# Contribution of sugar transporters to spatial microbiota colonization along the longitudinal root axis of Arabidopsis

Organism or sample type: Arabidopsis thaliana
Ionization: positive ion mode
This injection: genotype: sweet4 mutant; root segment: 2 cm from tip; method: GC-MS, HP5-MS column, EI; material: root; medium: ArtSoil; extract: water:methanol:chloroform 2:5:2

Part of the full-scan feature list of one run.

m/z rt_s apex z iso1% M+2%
248.1 541 1.4e4 - - -
247.1 542 2.0e4 - - -
341.0 546 4.6e4 1 32 23
429.1 546 2.2e4 1 42 -
227.1 556 1.9e4 1 16 5
189.0 557 2.0e4 1 22 16
292.1 557 1.7e4 1 31 16
184.0 560 2.0e4 1 14 7
241.1 561 1.4e4 1 21 10
245.1 563 2.3e4 1 20 13
215.1 571 3.2e4 1 19 -
131.0 571 2.5e4 - - -
115.1 571 3.7e5 1 9 7
145.1 571 3.7e5 1 10 -
97.1 571 3.5e5 1 9 3
127.1 571 2.1e5 - - -
129.1 571 1.5e5 - - -
69.1 571 1.2e5 - - -
111.1 571 8.1e4 1 11 29
128.1 571 7.4e4 - - -
109.1 571 7.3e4 - - -
72.1 571 5.1e4 - - -
71.1 571 4.8e4 - - -
83.1 571 3.7e4 - - -
87.1 571 3.1e4 1 9 24
85.1 571 2.5e4 - - -
114.1 571 2.3e4 - - -
84.1 571 2.3e4 - - -
201.2 571 2.3e4 1 16 3
110.1 571 1.6e4 - - -
95.1 571 1.6e4 - - -
96.1 571 1.6e4 - - -
70.1 571 1.5e4 - - -
82.1 571 1.3e4 - - -
204.1 576 2.8e5 1 19 8
218.1 576 1.6e5 1 19 8
73.1 576 1.2e5 1 10 -
100.0 576 3.3e4 - - -
188.1 576 2.6e4 - - -
278.1 576 1.9e4 1 27 14
156.1 579 6.4e4 1 14 5
141.0 583 2.1e4 1 13 9
117.1 589 5.1e4 1 13 7
306.1 589 2.3e4 1 29 17
234.1 589 1.4e4 1 24 8
143.1 589 1.3e4 - - -
201.1 590 2.5e4 1 19 -
73.1 594 1.1e5 1 10 -
219.1 594 9.8e4 1 24 11
218.1 594 9.6e4 - - -
117.1 594 5.6e4 1 13 8
291.1 594 3.9e4 - - -
101.1 594 2.6e4 - - -
292.2 594 2.3e4 - - -
100.1 594 1.3e4 - - -
128.1 594 1.6e4 - - -
71.1 594 1.3e4 - - -
281.0 600 1.4e4 1 27 -
221.1 600 3.9e4 1 22 14
201.1 602 3.1e4 1 17 6
145.1 602 1.4e4 - - -
160.1 613 2.4e4 1 12 -
218.1 624 3.6e4 1 22 10
243.1 628 1.7e4 1 22 12
71.1 643 1.8e4 - - -
72.1 643 1.7e4 - - -
155.1 646 4.3e4 1 15 5
211.0 647 1.3e4 1 16 12
281.0 654 2.6e4 1 28 17
147.1 656 4.5e5 1 16 9
73.1 656 3.9e5 1 9 -
233.1 656 1.8e5 1 20 9
245.1 656 9.2e4 1 20 12
189.1 656 7.2e4 - - -
190.1 656 5.9e4 - - -
133.0 656 5.4e4 - - -
191.1 656 4.9e4 1 23 8
175.0 656 4.4e4 1 17 16
335.1 656 3.8e4 1 27 14
101.0 656 3.3e4 1 12 17
307.1 656 2.9e4 1 32 16
265.1 656 2.7e4 1 28 14
217.1 656 2.5e4 1 23 16
117.0 656 2.4e4 1 15 19
131.0 656 2.3e4 - - -
263.1 656 2.1e4 1 26 -
171.0 656 2.0e4 1 17 19
306.1 656 1.5e4 - - -
143.0 656 1.4e4 1 18 18
72.1 656 1.3e4 - - -
174.1 661 1.6e4 1 20 11
73.1 662 5.7e4 - - -
117.1 662 3.1e4 1 16 9
116.1 662 1.9e4 - - -
159.1 667 1.5e5 1 16 5
73.1 667 1.1e5 1 10 -
83.1 667 8.8e4 1 8 3
155.1 667 8.3e4 1 12 5
97.1 667 8.2e4 1 9 6
75.0 667 6.9e4 - - -
143.0 667 4.7e4 1 15 25
215.1 667 4.4e4 - - -
69.0 667 4.0e4 - - -
117.0 667 3.3e4 1 13 9
139.1 667 3.0e4 1 14 27
213.1 667 2.1e4 - - -
111.1 667 2.0e4 1 12 -
127.0 667 2.0e4 1 15 -
129.0 667 1.5e4 - - -
216.1 667 5.4e4 1 24 7
245.1 667 4.7e4 1 22 7
125.1 667 2.3e4 - - -
231.1 667 2.1e4 1 17 8
229.1 667 1.3e4 1 26 -
176.1 674 1.6e4 1 17 9
217.1 674 1.9e4 - - -
100.1 675 6.8e4 1 13 7
117.0 675 2.0e4 1 14 16
232.1 675 4.4e5 1 20 9
73.1 675 2.3e5 1 11 -
218.1 675 8.1e4 1 21 9
202.1 675 3.6e4 1 21 25
188.1 675 3.5e4 - - -
133.0 675 1.6e4 - - -
306.1 675 1.3e4 1 28 15
156.1 676 6.7e5 1 13 4
258.1 676 7.0e4 1 22 11
230.1 676 5.6e4 1 21 -
84.0 677 1.8e4 - - -
174.1 680 2.0e5 1 18 9
304.2 680 6.1e4 1 31 15
86.0 680 1.4e4 - - -
117.0 683 3.1e4 1 14 10
229.2 683 2.1e4 1 20 -
115.1 683 1.3e4 - - -
173.1 683 6.1e4 1 19 7
155.1 683 4.6e4 - - -
97.1 683 4.4e4 1 9 20
159.1 683 2.1e4 1 17 6
245.1 683 2.0e4 1 22 8
83.1 683 2.0e4 - - -
157.0 683 1.8e4 1 17 -
231.1 683 1.8e4 1 19 7
213.1 683 1.5e4 1 22 -
111.1 683 1.4e4 1 13 29
314.1 684 3.7e4 1 30 15
66.0 685 1.3e4 - - -
263.2 688 4.1e4 1 23 7
239.0 691 1.8e4 1 22 10
221.1 697 2.3e4 1 23 14
217.1 701 1.3e4 1 22 11
383.2 707 2.4e4 1 29 12
363.1 707 2.2e4 1 20 5
148.1 708 2.5e5 1 17 -
174.1 708 1.0e5 1 14 5
133.1 708 2.1e4 - - -
205.1 716 3.3e4 1 20 -
306.1 716 3.3e4 1 31 17
117.0 716 3.3e4 1 15 -
234.1 716 1.9e4 1 23 10
342.1 722 3.7e4 1 31 16
239.0 722 2.6e4 1 21 10
129.0 730 1.8e4 - - -
246.1 731 2.3e5 1 23 10
73.1 731 1.0e5 1 11 -
128.1 731 5.2e4 - - -
156.1 731 4.2e4 1 18 15
230.1 731 2.5e4 1 22 14
348.2 731 1.8e4 1 29 15
84.0 731 1.7e4 - - -
218.1 736 1.6e4 1 21 8
96.1 737 3.5e4 - - -
61.0 737 2.5e4 - - -
138.1 737 1.4e4 1 14 -
188.1 740 1.4e4 1 23 15
174.1 741 1.9e4 1 20 10
355.1 750 1.5e4 1 36 23
245.1 750 1.8e4 1 24 14
73.1 760 1.1e5 1 12 -
116.1 760 5.9e4 - - -
231.1 760 5.5e4 1 24 12
132.1 760 3.3e4 - - -
141.1 760 3.1e4 1 18 14
188.1 760 2.8e4 - - -
218.1 760 1.3e4 1 27 14
117.1 760 3.0e4 - - -
217.1 769 2.3e4 1 22 11
103.0 769 2.3e4 1 13 -
307.2 769 1.6e4 1 27 15
173.1 771 3.2e4 1 15 8
156.1 771 2.2e4 - - -
155.1 772 1.7e4 - - -
268.1 774 2.2e4 1 27 11
199.1 774 1.3e4 1 20 -
277.2 775 2.6e4 1 27 -
160.1 778 2.6e4 - - -
97.1 778 1.9e4 - - -
277.1 778 1.8e4 1 30 16
189.0 778 1.5e4 1 22 25
321.1 778 1.2e4 1 29 16
